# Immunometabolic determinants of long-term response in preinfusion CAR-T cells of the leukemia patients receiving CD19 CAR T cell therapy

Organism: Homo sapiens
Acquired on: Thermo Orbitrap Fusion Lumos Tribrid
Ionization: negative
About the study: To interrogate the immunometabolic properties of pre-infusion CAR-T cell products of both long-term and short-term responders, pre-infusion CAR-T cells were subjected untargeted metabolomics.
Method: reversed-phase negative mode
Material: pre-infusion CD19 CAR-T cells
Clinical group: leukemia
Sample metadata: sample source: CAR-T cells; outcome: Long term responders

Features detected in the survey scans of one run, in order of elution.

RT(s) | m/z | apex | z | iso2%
250 | 378.9932 | 5.3e4 | - | -
250 | 202.1055 | 5.1e4 | - | -
251 | 309.9980 | 2.3e5 | - | -
251 | 356.0036 | 6.2e4 | - | -
252 | 135.0508 | 7.8e4 | - | -
253 | 146.9662 | 1.5e5 | - | -
254 | 115.9209 | 1.1e5 | - | -
254 | 206.9720 | 5.1e4 | - | -
254 | 197.9036 | 6.8e4 | - | -
254 | 201.6864 | 5.8e4 | - | -
254 | 229.8745 | 5.0e4 | - | -
255 | 146.9389 | 2.8e5 | - | -
255 | 111.0202 | 1.1e5 | - | -
255 | 233.9310 | 1.0e5 | - | -
255 | 307.8563 | 9.0e4 | - | -
255 | 117.0559 | 5.1e4 | - | -
256 | 218.1035 | 2.6e5 | 1 | -
256 | 174.9564 | 3.4e5 | - | -
256 | 205.8390 | 3.1e5 | - | -
256 | 225.8975 | 3.1e5 | - | -
256 | 217.8657 | 2.8e5 | - | -
256 | 198.9377 | 1.2e5 | - | -
256 | 209.8336 | 9.2e4 | - | -
256 | 135.9022 | 9.1e4 | - | -
256 | 227.8945 | 9.0e4 | - | -
256 | 162.8394 | 8.6e4 | - | -
256 | 173.9264 | 7.7e4 | - | -
256 | 158.9789 | 6.4e4 | - | -
256 | 129.9366 | 6.2e4 | - | -
256 | 102.9489 | 5.3e4 | - | -
256 | 180.9737 | 5.1e4 | - | -
257 | 207.8363 | 3.4e5 | - | -
257 | 202.0899 | 2.7e5 | - | -
257 | 125.8734 | 1.9e5 | - | -
257 | 352.8540 | 1.4e5 | 1 | -
257 | 157.8633 | 1.2e5 | - | -
257 | 127.8704 | 1.1e5 | - | -
257 | 160.8424 | 9.0e4 | - | -
257 | 239.9032 | 8.8e4 | - | -
257 | 420.8415 | 8.5e4 | 1 | -
257 | 202.4746 | 7.3e4 | - | -
257 | 219.8457 | 7.2e4 | - | -
257 | 252.9164 | 4.9e4 | - | -
257 | 562.1899 | 4.9e4 | 2 | -
257 | 134.8949 | 4.8e4 | - | -
257 | 472.1590 | 1.3e5 | 1 | -
257 | 115.9209 | 1.1e5 | - | -
257 | 159.8604 | 7.0e4 | - | -
258 | 111.0202 | 8.0e4 | - | -
259 | 202.0554 | 1.1e5 | - | -
259 | 201.6821 | 6.6e4 | - | -
259 | 126.9052 | 1.1e5 | - | -
260 | 117.9289 | 1.0e5 | - | -
260 | 123.9467 | 6.9e4 | - | -
261 | 121.0446 | 9.4e4 | - | -
261 | 676.2454 | 6.4e4 | 2 | -
263 | 197.8091 | 2.5e5 | - | -
263 | 195.8118 | 2.1e5 | - | -
263 | 199.8065 | 1.1e5 | - | -
263 | 111.0201 | 8.5e4 | - | -
263 | 199.0084 | 6.8e4 | - | -
264 | 719.7628 | 3.2e5 | 2 | -
264 | 126.9052 | 1.6e5 | - | -
264 | 127.0151 | 9.7e4 | - | -
267 | 122.0249 | 9.2e4 | - | -
268 | 120.0569 | 1.1e5 | - | -
268 | 369.0948 | 7.0e4 | - | -
268 | 363.0780 | 4.8e4 | - | -
269 | 357.0683 | 3.3e5 | - | -
269 | 530.1204 | 1.7e5 | - | -
269 | 275.9357 | 1.7e5 | - | -
269 | 341.0959 | 1.7e5 | - | -
269 | 379.0502 | 1.7e5 | - | -
269 | 313.9096 | 1.5e5 | - | -
269 | 359.0688 | 9.9e4 | - | -
269 | 355.0571 | 9.8e4 | - | -
269 | 133.0603 | 9.7e4 | - | -
269 | 552.1027 | 9.3e4 | - | -
269 | 354.0654 | 7.5e4 | 1 | -
269 | 150.8149 | 7.4e4 | - | -
269 | 105.0743 | 6.7e4 | 1 | -
269 | 172.0496 | 5.8e4 | - | -
269 | 392.0374 | 5.6e4 | - | -
269 | 352.0661 | 5.2e4 | - | -
270 | 325.1310 | 3.4e5 | - | -
270 | 347.1129 | 3.2e5 | - | -
270 | 167.0659 | 2.6e5 | - | -
270 | 120.0570 | 2.1e5 | - | -
270 | 202.0963 | 1.8e5 | - | -
270 | 311.9126 | 1.8e5 | - | -
270 | 219.0582 | 1.8e5 | - | -
270 | 233.9934 | 1.4e5 | - | -
270 | 277.9327 | 1.1e5 | - | -
270 | 202.4733 | 8.8e4 | - | -
270 | 151.3257 | 8.6e4 | - | -
270 | 269.9701 | 8.4e4 | - | -
270 | 165.0501 | 8.4e4 | - | -
270 | 201.9988 | 5.8e4 | - | -
270 | 149.0648 | 5.6e4 | - | -
270 | 315.9064 | 5.4e4 | - | -
270 | 202.0931 | 2.8e5 | - | -
270 | 202.0612 | 1.9e5 | - | -
270 | 126.9052 | 1.7e5 | - | -
270 | 202.1023 | 1.0e5 | - | -
270 | 202.0994 | 8.2e4 | - | -
270 | 784.1498 | 5.8e4 | 1 | -
270 | 808.2857 | 5.7e4 | - | -
271 | 295.9933 | 2.0e5 | - | -
273 | 127.0151 | 1.2e5 | - | -
273 | 152.1169 | 5.4e4 | - | -
273 | 1060.9262 | 5.1e4 | 2 | -
275 | 122.0249 | 9.9e4 | - | -
275 | 274.0893 | 4.9e4 | - | -
275 | 111.0202 | 1.0e5 | - | -
276 | 129.0195 | 7.8e4 | - | -
276 | 116.0355 | 6.5e4 | - | -
277 | 112.9994 | 2.3e5 | - | -
277 | 122.0249 | 1.1e5 | - | -
277 | 117.0195 | 9.9e4 | - | -
277 | 202.0549 | 5.2e4 | - | -
278 | 137.0358 | 6.9e4 | - | -
279 | 112.9858 | 3.5e5 | - | -
279 | 121.0446 | 1.2e5 | - | -
279 | 115.9209 | 6.9e4 | - | -
280 | 135.0508 | 8.1e4 | - | -
282 | 124.1221 | 7.3e4 | - | -
282 | 127.0151 | 1.3e5 | - | -
284 | 128.0355 | 1.1e5 | - | -
284 | 129.0196 | 8.2e4 | - | -
284 | 129.0559 | 7.3e4 | - | -
284 | 123.9466 | 5.7e4 | - | -
285 | 137.0358 | 8.0e4 | - | -
286 | 190.9289 | 3.2e5 | - | -
286 | 146.9389 | 2.2e5 | - | -
286 | 122.0249 | 1.1e5 | - | -
286 | 111.0202 | 1.1e5 | - | -
287 | 117.0195 | 1.0e5 | - | -
288 | 112.9994 | 2.3e5 | - | -
290 | 387.0256 | 1.4e5 | 1 | -
290 | 404.0157 | 6.9e4 | - | -
292 | 171.0124 | 1.8e5 | 1 | -
292 | 202.0580 | 9.6e4 | - | -
292 | 114.0198 | 5.0e4 | - | -
293 | 420.1450 | 5.9e4 | - | -
294 | 115.9209 | 9.6e4 | - | -
297 | 159.0666 | 2.1e5 | 1 | -
299 | 141.0308 | 9.8e4 | 1 | -
301 | 157.0510 | 9.5e4 | - | -
302 | 125.0358 | 8.6e4 | - | -
303 | 109.0409 | 8.5e4 | - | -
303 | 122.0362 | 6.5e4 | - | -
303 | 134.0364 | 5.9e4 | - | -
303 | 136.0519 | 4.9e4 | - | -
304 | 165.0196 | 1.8e5 | 1 | -
304 | 225.0077 | 5.2e4 | - | -
307 | 202.0581 | 8.5e4 | - | -
309 | 197.8091 | 3.1e5 | - | -
309 | 195.8118 | 2.4e5 | - | -
309 | 199.8065 | 1.2e5 | - | -
309 | 215.0925 | 5.4e4 | - | -
310 | 100.9337 | 4.9e4 | - | -
311 | 202.0549 | 5.8e4 | - | -
313 | 125.0359 | 8.1e4 | - | -
313 | 186.1139 | 4.9e4 | - | -
314 | 111.0202 | 1.2e5 | 1 | -
314 | 126.9052 | 3.6e5 | - | -
314 | 134.8948 | 5.7e4 | - | -
316 | 273.0983 | 8.8e4 | 1 | -
316 | 144.9237 | 8.2e4 | - | -
318 | 122.0250 | 1.1e5 | - | -
319 | 106.0412 | 7.2e4 | - | -
321 | 121.0297 | 1.3e5 | 1 | -
321 | 217.8657 | 1.1e5 | - | -
321 | 307.8564 | 5.1e4 | - | -
321 | 207.9307 | 2.5e5 | - | -
321 | 145.9311 | 2.2e5 | - | -
321 | 215.8687 | 1.8e5 | - | -
321 | 225.8976 | 1.1e5 | - | -
321 | 131.0716 | 9.9e4 | - | -
321 | 157.8634 | 5.9e4 | - | -
321 | 233.9311 | 5.6e4 | - | -
321 | 198.9377 | 5.4e4 | - | -
322 | 185.0280 | 5.4e4 | - | -
323 | 130.9928 | 1.3e5 | - | -
324 | 126.9052 | 2.2e5 | - | -
324 | 159.0666 | 2.0e5 | 1 | -
325 | 195.0647 | 5.3e4 | - | -
326 | 135.0508 | 8.3e4 | - | -
327 | 273.0983 | 1.4e5 | 1 | -
328 | 202.0899 | 2.9e5 | - | -
328 | 434.1607 | 5.4e4 | - | -
328 | 179.0353 | 5.0e4 | - | -
328 | 202.0963 | 1.4e5 | - | -
328 | 135.0449 | 5.1e4 | - | -
329 | 202.0993 | 9.4e4 | - | -
329 | 202.4756 | 7.0e4 | - | -
329 | 193.0705 | 2.4e5 | 1 | -
329 | 202.0549 | 8.7e4 | - | -
331 | 145.0873 | 7.2e4 | - | -
332 | 202.0577 | 1.9e5 | - | -
